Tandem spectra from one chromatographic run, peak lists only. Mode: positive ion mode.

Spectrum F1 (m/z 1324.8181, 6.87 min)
m/z	intensité
110.0709	490
120.0802	1000
129.1016	701
136.0750	784
181.1065	340
189.1218	374
191.1175	361
203.1045	349
258.1072	336
284.1229	525
326.0852	346
397.2055	425
684.8598	405
912.8224	444

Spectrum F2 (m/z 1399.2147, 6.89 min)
m/z	intensité
120.0800	1000
129.1015	952
136.0752	795
143.1172	342
185.0903	416
189.1219	558
228.1260	297
284.1222	872
306.0468	329
685.1196	322
712.9017	361
875.4502	310
913.1366	318
974.5389	353

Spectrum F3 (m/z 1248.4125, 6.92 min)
m/z	intensité
110.0700	418
120.0788	1000
129.1012	833
136.0745	353
159.0794	323
200.1370	349
284.1227	543
343.1618	312
397.2056	316
631.5735	385
638.5883	310
654.8320	367
656.3420	318
656.6021	404

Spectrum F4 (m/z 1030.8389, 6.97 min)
m/z	intensité
110.0708	510
120.0800	964
129.1019	556
130.0656	400
136.0760	1000
137.0797	392
159.0925	375
201.1228	521
213.0860	482
216.1419	414
217.0819	463
298.1450	444
376.1642	392
387.1907	365

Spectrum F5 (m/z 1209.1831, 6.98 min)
m/z	intensité
114.0609	408
120.0804	1000
129.1019	591
136.0755	815
159.0948	378
226.0832	489
229.0797	660
229.1208	380
244.0909	969
259.0937	411
274.0923	418
357.1407	620
470.2219	449
684.6243	430

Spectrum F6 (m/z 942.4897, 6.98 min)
m/z	intensité
110.0710	293
120.0798	1000
129.1003	810
136.0745	303
143.1166	236
159.0867	299
189.0850	328
201.1222	269
216.0984	341
227.1013	296
244.0915	447
259.1019	218
687.9318	223
716.4341	230

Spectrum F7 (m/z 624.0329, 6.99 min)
m/z	intensité
393.9697	26
455.9865	28
475.9936	31
477.9888	46
540.0051	110
558.0151	34
622.0298	1000

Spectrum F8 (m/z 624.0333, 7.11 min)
m/z	intensité
393.9707	27
455.9855	21
475.9918	32
477.9875	46
540.0059	115
558.0156	44
622.0296	1000
624.0336	21

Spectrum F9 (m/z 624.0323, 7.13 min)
m/z	intensité
393.9695	28
455.9846	26
475.9916	26
477.9879	53
540.0051	110
558.0153	43
622.0290	1000
624.0313	23

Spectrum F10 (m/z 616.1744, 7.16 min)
m/z	intensité
226.0558	26
324.9165	19
334.9391	21
477.5568	18
498.1450	36
540.0058	27
555.1675	56
557.1614	448
558.1660	119
559.1693	51
580.9269	21
614.1790	64
614.2271	30
616.1739	1000

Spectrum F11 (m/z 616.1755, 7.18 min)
m/z	intensité
484.1312	15
498.1483	21
500.1543	12
555.1674	45
556.1696	21
557.1622	544
558.1650	143
559.1666	41
614.1783	84
616.1755	1000

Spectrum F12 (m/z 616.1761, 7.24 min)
m/z	intensité
498.1485	24
499.1511	10
543.1417	13
555.1661	29
556.1674	10
557.1628	406
558.1660	128
559.1693	33
614.1786	58
616.1760	1000

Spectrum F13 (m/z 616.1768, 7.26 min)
m/z	intensité
498.1493	32
499.1507	9
543.1437	10
555.1671	28
556.1721	10
557.1637	394
558.1656	134
559.1677	23
614.1786	59
616.1766	1000

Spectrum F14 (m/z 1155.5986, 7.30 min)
m/z	intensité
120.0803	803
129.1012	621
136.0749	1000
159.0882	388
183.1484	430
204.1357	479
315.1264	292
393.0872	442
478.1907	302
522.1306	279
616.1760	682
794.3986	292
1020.5663	283
1091.5970	308

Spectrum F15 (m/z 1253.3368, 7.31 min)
m/z	intensité
120.0784	1000
136.0753	436
138.0537	318
159.0903	365
189.1215	461
204.0837	369
341.2165	461
369.2098	286
615.1678	454
616.1713	805
617.1744	351
988.4899	280
1233.3510	298
1253.3368	602

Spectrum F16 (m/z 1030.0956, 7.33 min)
m/z	intensité
110.0705	514
120.0793	825
129.1002	1000
136.0755	888
159.0883	739
183.1479	632
200.1007	446
240.1323	438
244.0932	474
249.1225	421
326.1660	457
616.1782	535
617.1722	575
1013.0299	432

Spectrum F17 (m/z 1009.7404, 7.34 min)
m/z	intensité
120.0805	1000
129.1015	513
136.0753	845
183.1484	403
185.1274	308
204.1332	378
244.0923	550
284.1964	384
315.1284	626
326.1695	631
631.3387	338
794.4034	682
795.4054	282
907.4883	348

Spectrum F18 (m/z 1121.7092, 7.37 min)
m/z	intensité
120.0808	565
129.1016	508
136.0757	879
183.1482	513
204.1334	583
211.1433	406
244.0928	510
314.1157	541
315.1285	684
326.1702	1000
454.2290	446
794.4020	893
907.4853	606
1020.5719	363

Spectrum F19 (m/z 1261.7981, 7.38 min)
m/z	intensité
120.0805	336
129.1010	359
183.1473	308
204.1332	579
314.1174	563
315.1284	298
326.1696	1000
454.2293	673
741.3237	427
794.4020	677
795.4050	365
907.4862	503
1020.5700	364
1091.6079	423

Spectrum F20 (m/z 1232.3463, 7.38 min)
m/z	intensité
120.0809	241
129.1006	141
136.0745	163
159.0921	210
203.1094	172
351.1989	141
571.1764	221
572.1800	308
615.1674	1000
616.1708	682
617.1717	280
684.8608	152
688.6489	146
1232.3381	245

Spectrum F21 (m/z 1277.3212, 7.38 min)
m/z	intensité
120.0801	395
129.1013	376
130.1059	227
136.0772	334
229.1148	230
314.1202	366
326.1711	270
343.1948	241
613.1746	287
615.1669	1000
616.1725	607
794.4015	233
1231.3416	575
1232.3431	362

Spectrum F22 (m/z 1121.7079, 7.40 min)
m/z	intensité
120.0805	619
129.1021	450
136.0750	729
183.1490	576
204.1336	533
284.1949	386
314.1166	740
315.1287	802
326.1700	1000
454.2294	465
631.3398	389
794.4026	809
907.4864	556
1020.5689	395

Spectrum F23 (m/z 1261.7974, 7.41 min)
m/z	intensité
129.1019	370
136.0743	383
183.1488	373
204.1337	578
314.1154	700
315.1270	417
326.1708	1000
454.2274	508
525.2646	366
631.3383	360
741.3220	444
794.4011	723
907.4879	441
1020.5728	362

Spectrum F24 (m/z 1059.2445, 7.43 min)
m/z	intensité
101.0710	422
129.1021	1000
200.1028	626
240.1335	328
257.1233	361
329.1440	392
351.2003	383
399.1966	378
651.9971	564
652.3310	461
652.6649	440
675.6777	406
676.0075	411
1013.5159	393

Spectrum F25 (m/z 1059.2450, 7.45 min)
m/z	intensité
129.1017	1000
155.0823	348
159.0779	348
200.1018	460
200.1363	362
257.1265	423
328.1554	374
386.2069	355
411.1968	334
652.0037	411
675.6776	414
676.0120	428
804.4111	331
1013.5314	398

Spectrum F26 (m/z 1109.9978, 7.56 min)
m/z	intensité
102.0547	406
104.0531	393
120.0791	845
129.1024	1000
136.0753	824
159.0902	826
200.1024	775
201.1199	386
240.1398	531
244.0891	423
258.1101	542
340.1577	403
675.6771	495
738.0486	454

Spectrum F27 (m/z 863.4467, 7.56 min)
m/z	intensité
120.0790	855
129.0652	270
129.1012	1000
130.0627	304
136.0750	405
159.0790	355
183.0752	296
200.1033	984
226.1187	272
230.1119	299
240.1291	278
241.0815	271
271.1389	407
669.8678	278

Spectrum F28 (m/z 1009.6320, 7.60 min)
m/z	intensité
120.0797	1000
129.1012	673
136.0748	604
183.1475	580
204.1344	351
217.0633	345
221.1276	351
244.0911	424
314.1174	370
315.1303	447
326.1710	442
525.2671	318
794.4030	431
907.4818	317

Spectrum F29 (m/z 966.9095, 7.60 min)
m/z	intensité
101.0707	434
120.0796	533
129.0656	354
129.1011	1000
136.0754	318
172.1048	373
183.1469	356
200.1038	675
200.1384	365
215.1404	287
228.1309	381
340.1637	292
399.1914	280
652.0055	594

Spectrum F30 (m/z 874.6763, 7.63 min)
m/z	intensité
110.0699	313
120.0817	673
129.1015	1000
130.0625	270
136.0761	442
159.0902	863
171.1076	312
184.0752	357
185.1288	261
187.1058	281
197.1286	285
201.1204	469
209.0904	283
215.1358	504

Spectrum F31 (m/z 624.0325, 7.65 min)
m/z	intensité
393.9695	36
413.9761	22
455.9854	30
475.9919	36
477.9883	50
540.0051	120
541.0060	20
558.0147	39
622.0292	1000
624.0327	22

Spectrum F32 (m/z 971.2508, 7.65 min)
m/z	intensité
102.0560	371
120.0787	432
129.1019	845
136.0746	474
183.1106	356
200.1016	1000
226.1221	434
244.0949	392
257.1241	411
271.1401	432
328.1584	367
339.1680	356
340.1634	338
652.3302	524

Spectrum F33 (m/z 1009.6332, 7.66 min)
m/z	intensité
120.0803	1000
129.1016	911
136.0750	918
183.1475	470
204.1323	303
215.1384	380
244.0910	514
284.1960	282
314.1151	281
315.1262	456
326.1707	514
631.3367	344
794.4021	358
907.4844	292

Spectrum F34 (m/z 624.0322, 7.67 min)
m/z	intensité
393.9686	32
413.9751	27
455.9861	26
475.9924	30
477.9875	50
540.0049	123
558.0161	44
622.0289	1000
624.0306	24

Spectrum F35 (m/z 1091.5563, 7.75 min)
m/z	intensité
101.0707	731
120.0808	462
129.1016	886
169.0980	571
200.1014	1000
240.1343	483
244.0906	425
257.1245	743
271.1408	634
328.1595	434
651.9940	437
676.0140	620
804.4192	494
1013.5151	480

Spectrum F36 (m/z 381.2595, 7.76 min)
m/z	intensité
115.9596	96
116.9843	107
140.9954	121
147.1162	95
153.9962	96
167.0286	103
171.0626	205
173.0777	179
197.0932	100
226.0589	112
234.2338	113
247.9203	100
313.2033	132
381.2589	1000

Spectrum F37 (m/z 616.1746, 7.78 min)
m/z	intensité
119.0855	28
234.1455	29
289.9388	32
368.0492	23
437.1905	44
498.1508	33
540.0038	35
555.1636	37
555.2599	36
557.1633	446
558.1646	119
559.1664	71
614.1738	122
616.1740	1000

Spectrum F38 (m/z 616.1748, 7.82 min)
m/z	intensité
155.1082	25
437.1895	30
498.1508	50
539.9991	52
540.0439	28
555.1635	65
557.1622	335
558.1667	107
559.1656	90
560.1697	25
601.1574	28
613.2191	26
614.1783	63
616.1754	1000

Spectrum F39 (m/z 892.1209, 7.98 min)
m/z	intensité
120.0795	917
129.1027	1000
130.0557	337
136.0739	679
157.1348	352
159.0892	484
170.0598	357
171.1108	378
185.1286	464
187.1055	396
199.1068	357
200.1372	510
201.1194	386
226.1181	391

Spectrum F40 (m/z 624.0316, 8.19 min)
m/z	intensité
331.9524	21
393.9691	31
455.9857	24
475.9920	29
477.9882	47
540.0046	130
558.0148	46
622.0291	1000
624.0328	22

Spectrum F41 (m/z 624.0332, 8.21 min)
m/z	intensité
331.9530	22
393.9705	35
413.9751	29
415.9704	24
455.9859	30
475.9922	39
477.9880	50
540.0052	125
558.0153	50
622.0290	1000
624.0335	22

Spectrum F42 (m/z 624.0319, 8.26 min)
m/z	intensité
393.9696	37
413.9760	24
415.9708	22
455.9862	25
475.9927	27
477.9892	53
540.0052	128
558.0161	45
622.0294	1000
624.0327	23

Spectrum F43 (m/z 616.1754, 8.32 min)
m/z	intensité
104.0564	114
104.1051	162
129.0986	124
161.0609	116
335.1099	117
387.9930	139
452.1422	203
454.1429	147
460.7101	119
539.9977	149
557.1566	334
558.1649	326
605.5145	125
616.1730	1000

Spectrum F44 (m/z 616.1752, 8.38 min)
m/z	intensité
276.9679	93
337.2779	168
353.1698	99
366.7915	94
385.3625	112
452.1490	119
472.1897	104
477.9803	136
557.1594	409
558.1636	158
599.1971	104
612.2738	96
614.1790	151
616.1754	1000

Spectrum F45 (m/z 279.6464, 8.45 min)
m/z	intensité
104.1065	288
112.9905	297
118.9204	328
124.9994	250
136.9304	403
154.9404	590
162.9463	576
172.9512	186
180.9543	327
184.0724	1000
192.9555	393
198.9685	280
210.9671	293
228.9749	166

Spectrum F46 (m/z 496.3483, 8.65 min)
m/z	intensité
104.1085	327
105.1110	22
125.0014	114
166.0643	34
184.0770	1000
185.0785	101
258.1126	44
313.2767	80
478.3344	65
496.3463	232

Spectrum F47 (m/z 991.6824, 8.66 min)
m/z	intensité
104.1078	110
184.0751	209
478.3337	42
496.3453	1000
497.3477	220
498.3497	38
991.6819	122

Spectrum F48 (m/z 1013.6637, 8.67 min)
m/z	intensité
104.1081	275
184.0750	38
459.2522	320
460.2556	78
461.2606	23
496.3448	87
497.3450	27
510.3607	22
518.3264	1000
519.3297	258
520.3369	75
1011.1602	27
1013.6614	148

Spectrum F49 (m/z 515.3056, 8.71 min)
m/z	intensité
104.1053	367
146.9790	266
162.9442	42
184.0712	81
313.2692	310
314.2722	52
415.2144	29
449.1899	29
459.2410	1000
460.2458	107
478.3223	65
479.3261	34
485.7674	35
515.3122	28

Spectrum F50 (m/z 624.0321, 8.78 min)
m/z	intensité
393.9691	40
413.9756	29
455.9858	29
475.9924	29
477.9886	50
540.0054	122
558.0155	47
622.0291	1000
624.0333	24

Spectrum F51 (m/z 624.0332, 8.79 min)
m/z	intensité
393.9689	30
455.9873	23
475.9913	28
477.9883	51
540.0047	126
558.0142	39
622.0292	1000
624.0343	26

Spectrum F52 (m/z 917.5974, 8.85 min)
m/z	intensité
129.1015	79
155.0093	84
216.0629	108
266.2832	190
339.2879	1000
340.2915	293
419.2533	131
420.2813	117
438.2952	683
439.2962	179
462.2958	260
463.3011	139
480.3067	818
481.3086	290

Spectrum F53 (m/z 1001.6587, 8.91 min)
m/z	intensité
104.1078	156
136.0736	24
184.0741	238
339.2874	38
480.3467	51
481.3480	21
485.2655	21
504.3463	36
522.3566	1000
523.3588	368
524.3644	58

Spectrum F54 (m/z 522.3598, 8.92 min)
m/z	intensité
104.1077	246
125.0005	79
166.0630	23
184.0751	1000
185.0768	63
258.1109	23
339.2904	48
504.3464	36
522.3578	117

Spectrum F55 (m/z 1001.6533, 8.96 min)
m/z	intensité
104.1058	266
138.0536	71
184.0722	256
187.1152	48
296.1180	47
480.3117	42
485.2652	59
496.3282	45
504.3409	50
518.3150	75
522.3539	1000
523.3574	301
524.3608	73
544.3356	72

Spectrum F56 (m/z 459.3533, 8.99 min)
m/z	intensité
140.0191	193
151.9409	126
156.9157	128
166.9875	136
174.1155	128
198.0068	168
207.8717	134
226.0799	136
254.9711	176
277.1601	151
290.1183	145
347.0889	126
347.8485	147
459.3534	1000

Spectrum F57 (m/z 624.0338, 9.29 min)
m/z	intensité
393.9685	35
455.9865	30
475.9919	35
477.9870	50
540.0047	120
558.0155	42
622.0289	1000
624.0314	24

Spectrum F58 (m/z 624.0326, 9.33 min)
m/z	intensité
331.9539	20
393.9695	27
413.9750	21
415.9713	22
455.9860	24
475.9925	32
477.9887	56
540.0054	132
558.0151	46
622.0285	1000
624.0309	25

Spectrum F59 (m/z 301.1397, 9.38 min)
m/z	intensité
121.0142	313
136.9297	1000
137.0063	696
153.0031	229
154.9415	683
162.9499	203
171.0109	213
172.9495	205
184.0702	332
192.9562	323
203.0900	282
210.9649	521
221.0992	202
299.3459	463

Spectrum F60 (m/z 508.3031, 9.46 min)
m/z	intensité
66.0056	484
104.1030	380
109.1012	552
181.1998	406
184.0740	667
217.0501	344
243.1238	792
250.0972	339
339.2875	682
367.3219	1000
377.2778	339
421.2086	396
421.2604	364
486.6746	370

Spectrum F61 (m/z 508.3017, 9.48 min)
m/z	intensité
145.0166	338
148.0000	385
171.0631	329
184.0733	648
243.1214	352
265.3005	366
303.1407	488
339.2927	855
339.9456	319
367.3194	1000
368.3234	470
420.1936	343
462.2732	634
474.0972	310

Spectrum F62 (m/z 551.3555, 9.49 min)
m/z	intensité
124.9994	116
184.0720	1000
185.0738	69
194.9936	76
207.9923	73
254.0770	58
258.1136	63
342.3085	79
367.3182	106
461.2671	70
462.2638	80
490.2891	72
548.0560	58
551.3541	751

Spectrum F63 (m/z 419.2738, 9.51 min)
m/z	intensité
119.0856	47
131.0075	49
136.9572	46
139.0776	50
142.0604	64
171.0603	108
189.1656	45
192.9572	48
204.0436	45
256.8441	49
261.0375	45
327.0558	54
341.2883	46
419.2764	1000

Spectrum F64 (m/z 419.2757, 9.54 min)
m/z	intensité
112.0476	79
155.0112	62
168.9945	66
181.0180	81
196.9830	65
201.1097	54
227.0014	58
246.9979	54
267.1459	55
292.1330	74
293.1404	138
323.8250	56
335.1675	55
419.2758	1000

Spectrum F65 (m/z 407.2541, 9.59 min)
m/z	intensité
112.9999	538
135.9286	57
136.0190	69
152.0757	66
155.0057	105
166.1896	62
169.0259	1000
184.0730	110
205.0442	72
214.0530	77
258.0050	81
295.1850	56
323.0170	56
343.8267	58

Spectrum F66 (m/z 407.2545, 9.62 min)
m/z	intensité
112.9097	94
112.9993	983
114.0064	79
149.0295	101
169.0247	1000
170.0262	112
174.9138	75
184.0688	112
186.9783	91
243.1302	75
264.9379	77
280.0500	75
283.3061	79
359.2495	76

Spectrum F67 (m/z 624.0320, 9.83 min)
m/z	intensité
393.9698	31
413.9748	23
415.9710	20
455.9864	24
475.9927	29
477.9885	47
540.0059	128
558.0149	41
622.0287	1000
624.0336	23

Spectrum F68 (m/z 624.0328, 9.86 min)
m/z	intensité
393.9695	34
413.9746	23
455.9870	31
475.9930	30
477.9885	55
540.0045	135
541.0083	23
558.0140	52
622.0286	1000
624.0301	28

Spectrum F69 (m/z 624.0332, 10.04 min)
m/z	intensité
393.9700	28
455.9861	25
475.9909	28
477.9880	50
540.0049	112
558.0154	44
622.0283	1000
624.0313	29

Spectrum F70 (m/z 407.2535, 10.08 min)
m/z	intensité
112.9983	709
116.9477	115
131.0075	119
134.9777	126
155.0131	119
157.0104	111
169.0250	1000
201.0392	124
206.8699	167
211.0679	122
281.1254	141
292.8535	128
299.1391	111
355.1865	131

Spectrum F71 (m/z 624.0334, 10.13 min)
m/z	intensité
331.9528	23
393.9697	33
413.9772	24
455.9857	29
475.9922	27
477.9878	48
540.0050	117
558.0149	40
622.0287	1000
624.0316	21

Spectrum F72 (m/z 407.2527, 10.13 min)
m/z	intensité
109.0981	148
113.0000	959
163.0264	167
169.0249	1000
170.0276	192
184.0713	158
201.1320	160
223.1037	151
239.0127	144
260.9537	162
272.0117	146
286.1366	167
303.1887	169
385.8545	178

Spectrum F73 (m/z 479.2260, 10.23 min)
m/z	intensité
136.0745	62
150.0430	66
157.0351	69
161.0131	69
169.0233	143
193.0592	80
203.1046	64
219.0812	71
220.0591	67
233.0275	62
241.0546	76
291.2738	70
334.2592	77
479.2273	1000

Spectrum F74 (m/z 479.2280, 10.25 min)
m/z	intensité
115.0040	76
125.9852	77
144.0081	76
147.0486	68
182.9915	66
195.1001	67
246.8416	80
305.1892	73
316.2576	74
339.2947	99
341.3061	98
359.2249	68
417.7845	74
479.2254	1000

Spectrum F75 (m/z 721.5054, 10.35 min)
m/z	intensité
102.0528	170
129.1032	266
137.0641	229
167.0902	193
184.0707	739
208.0924	165
213.0862	190
299.9820	172
311.1386	179
431.2131	161
491.2407	234
622.0316	161
637.3448	163
721.5019	1000

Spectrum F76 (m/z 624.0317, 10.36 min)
m/z	intensité
331.9525	27
393.9689	30
415.9717	26
455.9860	35
475.9919	34
477.9868	58
540.0047	139
558.0156	43
622.0288	1000

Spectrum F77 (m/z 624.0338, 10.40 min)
m/z	intensité
393.9691	38
455.9862	32
475.9914	28
477.9879	48
540.0046	125
558.0143	37
622.0289	1000
624.0304	22

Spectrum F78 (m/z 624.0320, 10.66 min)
m/z	intensité
393.9695	27
413.9755	21
415.9702	20
455.9864	28
475.9933	27
477.9875	50
540.0042	132
558.0157	39
622.0292	1000
624.0332	22

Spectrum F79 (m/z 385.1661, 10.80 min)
m/z	intensité
140.9826	1000
154.9972	443
163.0074	388
165.0172	455
167.0025	350
170.9961	624
172.9872	350
174.9857	505
179.0008	529
189.0043	590
190.9988	505
193.0166	490
233.0187	348
235.0237	371

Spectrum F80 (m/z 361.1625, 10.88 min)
m/z	intensité
130.9974	472
152.9997	328
153.0181	344
154.9966	603
157.0134	371
166.9978	536
170.9938	341
174.9876	482
185.0079	1000
189.0011	362
191.0057	345
199.0269	401
203.0088	338
223.0249	400

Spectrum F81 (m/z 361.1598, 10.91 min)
m/z	intensité
130.9965	548
140.9814	751
142.9984	546
150.9783	517
150.9993	590
154.9956	743
164.9911	845
166.9991	690
170.9894	521
182.9941	580
185.0067	1000
189.0007	599
203.0141	469
211.0206	536

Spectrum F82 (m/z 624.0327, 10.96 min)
m/z	intensité
393.9689	29
455.9863	33
475.9912	34
477.9877	49
540.0049	125
558.0142	45
622.0286	1000
624.0320	24

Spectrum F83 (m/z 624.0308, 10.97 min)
m/z	intensité
393.9698	34
413.9762	22
415.9706	20
455.9858	30
475.9911	32
477.9879	56
540.0050	134
541.0060	20
558.0153	44
622.0285	1000
624.0336	23

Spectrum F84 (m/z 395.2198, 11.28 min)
m/z	intensité
130.9996	408
156.9778	312
158.9952	451
160.9891	347
170.9947	804
173.0105	1000
174.9889	846
176.9846	423
177.0031	342
181.0525	418
184.9828	435
189.0039	817
313.1658	374
331.1765	455

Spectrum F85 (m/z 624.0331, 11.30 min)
m/z	intensité
393.9693	32
413.9754	21
455.9861	25
475.9920	32
477.9886	48
540.0048	109
558.0148	41
622.0287	1000

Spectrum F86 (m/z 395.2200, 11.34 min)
m/z	intensité
116.9835	276
132.9960	334
158.9934	477
170.9939	743
173.0104	760
174.0163	297
174.9888	956
184.9846	491
185.0091	450
189.0043	1000
191.0002	651
198.9981	352
199.0269	250
331.1753	341

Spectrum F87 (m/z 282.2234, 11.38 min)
m/z	intensité
93.0582	70
106.0665	79
134.0978	1000
135.0986	108
147.1185	70
149.0212	79
149.1345	91
161.1337	90
192.8745	103
210.1296	175
211.1358	107
213.8864	99
220.8684	85
282.2234	748

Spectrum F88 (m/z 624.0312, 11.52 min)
m/z	intensité
393.9702	28
413.9769	24
415.9709	21
455.9850	26
475.9930	34
477.9878	57
540.0046	142
558.0140	39
622.0287	1000
624.0330	26

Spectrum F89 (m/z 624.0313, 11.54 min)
m/z	intensité
393.9687	31
413.9752	21
455.9857	31
475.9926	33
477.9887	53
540.0043	122
558.0159	45
622.0287	1000
624.0328	21

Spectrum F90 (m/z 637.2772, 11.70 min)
m/z	intensité
147.1102	168
295.0984	114
337.0114	458
338.0158	89
339.0201	91
393.0709	459
394.0741	164
525.1564	544
526.1584	168
581.2172	1000
581.3075	93
582.2199	469
583.2225	105
637.2756	368

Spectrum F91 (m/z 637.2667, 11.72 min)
m/z	intensité
147.1082	101
239.0320	103
295.0911	43
337.0031	350
338.0061	46
393.0623	411
394.0663	56
469.0897	43
525.1473	340
526.1530	106
581.2081	1000
582.2109	317
583.2123	58
637.2665	312

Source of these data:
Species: Homo sapiens
Mass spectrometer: maXis
This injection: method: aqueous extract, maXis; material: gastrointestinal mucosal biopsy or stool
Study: Human dataset
Accession: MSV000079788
